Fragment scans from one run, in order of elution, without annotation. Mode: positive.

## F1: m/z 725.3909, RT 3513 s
333.3232 (255), 339.9745 (167), 351.3440 (999), 361.2495 (82), 362.2440 (109), 364.2466 (366), 365.2695 (250), 666.6189 (186), 706.7674 (35), 707.6968 (192), 708.3864 (530)

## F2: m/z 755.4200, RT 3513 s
184.1510 (39), 306.3455 (40), 340.0239 (206), 341.0487 (159), 341.9596 (132), 361.4414 (345), 362.3505 (287), 363.4247 (352), 364.3070 (128), 379.3645 (985), 380.4393 (556), 381.4584 (822), 392.2937 (204), 393.3318 (247), 394.1700 (55), 395.4083 (34), 572.6435 (35), 614.6362 (229), 631.6431 (36), 657.6118 (37), 695.5016 (110), 696.5869 (196), 699.6428 (43), 712.7875 (44), 720.0898 (42), 736.6851 (59), 737.7737 (407), 738.4907 (999)

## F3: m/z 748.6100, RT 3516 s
184.0062 (999), 184.9776 (64), 364.2251 (365), 385.2534 (147), 390.2618 (32), 607.5681 (125), 730.5352 (68)

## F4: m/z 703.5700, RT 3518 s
184.0129 (999), 339.2844 (35), 340.2753 (48), 364.2521 (166), 365.2391 (144), 685.5954 (206)

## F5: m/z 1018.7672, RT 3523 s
325.2781 (136), 363.1799 (137), 390.1643 (217), 416.3598 (172), 450.4478 (172), 629.6088 (183), 631.4520 (158), 643.8292 (180), 653.6607 (173), 656.8758 (133), 673.6748 (115), 676.7349 (393), 680.7516 (158), 688.8196 (118), 689.7563 (145), 693.6360 (148), 694.8740 (258), 706.8712 (365), 745.5598 (432), 761.5372 (190), 784.8207 (191), 802.8549 (136), 855.6595 (120), 865.6276 (213), 877.6725 (193), 882.7357 (559), 887.2241 (305), 896.7334 (255), 928.9509 (378), 933.6166 (999), 937.7525 (145), 942.7133 (300), 958.6651 (237), 1000.7647 (896), 1001.7214 (123), 1009.7017 (410)

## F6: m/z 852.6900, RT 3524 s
124.9989 (42), 184.0720 (999), 425.3950 (65), 852.6823 (242)

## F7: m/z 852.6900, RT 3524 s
183.9925 (70), 711.6362 (999), 712.4654 (37)

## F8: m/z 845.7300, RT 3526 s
184.0233 (999), 185.0074 (217), 186.0099 (57), 660.6401 (89), 786.6904 (39), 826.8810 (40), 827.7369 (120)

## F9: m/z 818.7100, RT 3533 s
183.9897 (999), 184.9967 (198), 185.9886 (93), 633.5823 (87), 759.5663 (50), 799.7283 (60), 800.7172 (156)

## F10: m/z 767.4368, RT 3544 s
183.9909 (395), 339.9523 (147), 375.3518 (338), 393.3627 (999), 625.5645 (84), 626.5493 (577), 642.6148 (38), 643.7117 (32), 707.5275 (145), 708.5112 (78), 749.7847 (93), 750.4476 (302)

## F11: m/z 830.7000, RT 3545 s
183.9989 (244), 184.9850 (42), 668.6814 (999), 689.6636 (190), 812.7184 (33)

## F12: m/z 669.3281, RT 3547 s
295.2428 (135), 339.9597 (59), 650.6631 (999), 651.6567 (846), 652.3062 (196)

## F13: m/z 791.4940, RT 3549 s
184.0060 (263), 185.0121 (42), 321.9113 (158), 417.4157 (463), 435.4175 (999), 605.5820 (76), 606.5798 (698), 649.5731 (33), 650.5393 (93), 773.8329 (47), 774.4778 (213)

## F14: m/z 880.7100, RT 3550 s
183.9961 (999), 184.9481 (87), 579.5913 (36), 592.4620 (35), 621.5988 (34), 739.6999 (190), 821.6132 (41), 862.6210 (33), 863.6036 (54), 880.7081 (146)

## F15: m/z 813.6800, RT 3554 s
183.9993 (733), 184.8733 (31), 339.2627 (132), 340.2639 (102), 390.2693 (116), 391.2795 (97), 424.3651 (35), 446.4232 (42), 447.3792 (50), 474.3644 (764), 475.3909 (999), 627.6028 (50), 628.5663 (483), 633.6520 (35), 651.6567 (43), 672.6539 (63), 754.6175 (51), 755.6245 (43), 795.6868 (479)

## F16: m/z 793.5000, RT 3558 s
184.0480 (739), 185.1493 (75), 321.8550 (151), 323.0405 (74), 323.9939 (125), 417.4404 (418), 418.4599 (294), 419.4695 (400), 435.4398 (887), 436.4673 (483), 437.4730 (828), 606.6494 (106), 607.6589 (55), 608.5976 (251), 612.7738 (46), 613.7847 (42), 651.5982 (65), 652.6036 (999), 668.7102 (49), 669.8430 (53), 733.6959 (40), 734.5912 (119), 775.7832 (143), 776.5326 (449)

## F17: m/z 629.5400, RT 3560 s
189.1166 (31), 203.0887 (31), 215.1568 (33), 264.2107 (892), 267.1904 (56), 271.1681 (107), 289.2312 (61), 327.2866 (31), 341.2626 (999), 342.2514 (437), 343.2647 (217), 345.2251 (259), 555.6035 (34), 611.6726 (65), 612.6429 (68)

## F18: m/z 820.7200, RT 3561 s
184.0084 (999), 185.0060 (316), 186.0153 (182), 549.5792 (54), 640.6906 (39), 679.6957 (37), 761.5767 (60), 802.7414 (117)

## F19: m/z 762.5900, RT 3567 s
184.0232 (999), 184.9964 (231), 186.0145 (95), 577.5220 (104)

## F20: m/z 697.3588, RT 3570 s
305.2458 (145), 311.2535 (43), 323.2726 (792), 340.0047 (163), 573.5357 (54), 641.4919 (42), 678.7186 (268), 680.0889 (999)

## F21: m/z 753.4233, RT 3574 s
339.9620 (179), 361.3214 (388), 362.2582 (56), 364.2109 (41), 365.2336 (31), 379.3530 (999), 392.2811 (282), 393.2820 (216), 612.6461 (34), 734.7892 (35), 735.7576 (154), 736.4407 (396)

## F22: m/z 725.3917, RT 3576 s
333.3169 (243), 339.9798 (178), 351.3316 (999), 361.2999 (145), 362.2394 (167), 364.2439 (622), 365.2482 (521), 666.5161 (378), 681.5643 (36), 682.5729 (40), 706.9999 (61), 707.7407 (280), 708.3986 (470)

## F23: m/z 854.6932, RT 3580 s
184.0178 (958), 185.0240 (31), 655.6050 (44), 692.7271 (37), 712.7131 (48), 713.6847 (999), 714.3775 (38), 794.6482 (69), 795.6218 (70), 796.6498 (71), 854.6959 (72)

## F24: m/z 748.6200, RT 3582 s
184.0066 (999), 185.0096 (70), 364.2094 (511), 385.2439 (201), 390.2610 (43), 607.5535 (167), 730.5464 (104)

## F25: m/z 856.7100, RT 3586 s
183.9938 (999), 185.0856 (129), 673.6400 (37), 676.7087 (96), 694.7092 (152), 714.6898 (36), 715.6804 (348), 769.4958 (49), 796.6473 (242), 797.6353 (328), 798.6893 (42), 813.6724 (31), 838.7406 (671)

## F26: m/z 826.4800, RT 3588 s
184.0143 (119), 451.4675 (204), 452.4567 (709), 453.0807 (33), 627.5729 (359), 685.6574 (51), 766.6223 (101), 767.6388 (56), 808.8549 (119), 809.5031 (999)

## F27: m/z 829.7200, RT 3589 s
184.0122 (999), 184.9918 (67), 688.6724 (297), 811.7592 (202)

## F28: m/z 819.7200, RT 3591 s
184.0350 (999), 185.0285 (259), 186.0148 (90), 634.6915 (41), 801.7882 (143)

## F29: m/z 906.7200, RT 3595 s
184.0139 (999), 184.9326 (32), 283.0919 (41), 286.9721 (54), 341.1085 (47), 355.1109 (155), 429.0646 (213), 592.6606 (74), 605.6158 (67), 646.5613 (78), 723.7594 (88), 765.8098 (54), 770.7141 (31), 847.6092 (57), 855.7957 (45), 876.7055 (35), 888.9422 (62), 889.8535 (58)

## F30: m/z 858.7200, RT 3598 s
184.0298 (634), 185.0127 (93), 282.9398 (220), 385.3010 (35), 474.4091 (176), 498.3387 (59), 577.6273 (64), 599.5308 (122), 651.6655 (35), 673.5632 (129), 674.6215 (41), 678.7985 (125), 696.7072 (348), 717.6855 (282), 718.7084 (35), 735.7743 (33), 771.5875 (88), 772.5328 (35), 799.5736 (165), 800.6678 (45), 815.6098 (359), 816.6910 (145), 823.4844 (43), 840.7124 (999), 841.6718 (103)

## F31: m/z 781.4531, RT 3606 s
184.0598 (31), 340.0222 (119), 389.4145 (386), 392.2958 (39), 407.4402 (999), 420.3542 (37), 656.6749 (169), 657.6822 (117), 721.5323 (43), 763.8143 (61), 764.4725 (231)

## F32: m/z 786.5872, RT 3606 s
184.0301 (999), 339.2680 (78), 364.2434 (44), 392.2746 (979), 395.3506 (313), 420.3014 (111), 448.3494 (458), 474.3862 (51), 645.6447 (33), 768.6688 (220)

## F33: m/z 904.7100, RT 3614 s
184.0118 (999), 592.4346 (36), 594.5451 (47), 603.5040 (36), 605.5522 (109), 631.7250 (30), 721.6291 (51), 763.6497 (286), 768.6940 (81), 845.7395 (130), 887.7126 (95)

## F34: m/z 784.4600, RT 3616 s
184.0082 (569), 340.0737 (50), 341.0435 (41), 341.9728 (179), 389.4469 (84), 390.4119 (332), 391.3972 (93), 392.3496 (137), 407.4336 (328), 408.4056 (999), 409.4069 (310), 410.4402 (296), 446.2532 (56), 600.5652 (70), 643.6462 (34), 723.7357 (54), 724.6428 (403), 725.5219 (292), 766.5593 (128), 767.4174 (360)

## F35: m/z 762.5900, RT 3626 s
184.0113 (999), 184.9981 (245), 185.9841 (95), 577.5371 (245), 621.5966 (73)

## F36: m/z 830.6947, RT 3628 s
184.0445 (999), 185.0219 (127), 669.7181 (166), 689.8800 (51), 690.7069 (714), 705.5260 (49), 772.4705 (36), 773.5706 (39), 813.7842 (68)

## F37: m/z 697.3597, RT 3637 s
305.2653 (179), 311.2504 (66), 323.2641 (999), 339.9779 (216), 573.5596 (72), 599.5374 (53), 641.5433 (45), 678.7006 (488), 679.6906 (591), 680.3474 (779)

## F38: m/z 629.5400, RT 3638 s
163.1468 (33), 203.1796 (40), 264.2311 (51), 267.2269 (56), 270.1691 (32), 271.1897 (100), 289.1936 (85), 341.2618 (999), 342.2678 (474), 343.2701 (268), 345.2235 (246), 555.5618 (40), 611.6107 (39), 612.6022 (52)

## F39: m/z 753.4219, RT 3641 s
339.9819 (190), 361.3567 (418), 362.2629 (67), 364.2321 (60), 365.2941 (31), 379.3541 (999), 379.9943 (37), 390.2870 (34), 392.2842 (283), 393.2821 (281), 612.5318 (41), 734.7473 (36), 735.7437 (200), 736.4293 (371)

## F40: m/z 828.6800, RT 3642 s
183.9943 (999), 629.5719 (153), 666.7042 (606), 687.6572 (448), 769.5451 (48), 810.7337 (63)

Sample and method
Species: Homo sapiens
Instrument: LTQ Orbitrap Velos
Study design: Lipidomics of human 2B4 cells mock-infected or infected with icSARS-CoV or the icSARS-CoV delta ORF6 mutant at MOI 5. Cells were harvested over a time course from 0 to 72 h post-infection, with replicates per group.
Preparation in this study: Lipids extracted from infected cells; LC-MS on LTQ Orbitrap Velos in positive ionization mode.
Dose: MOI 5
Treatment: icSARS-CoV delta ORF6 mutant infection
Method: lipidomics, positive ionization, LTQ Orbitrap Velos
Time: 48 h post-infection
Strain: 2B4
Material: cells
Data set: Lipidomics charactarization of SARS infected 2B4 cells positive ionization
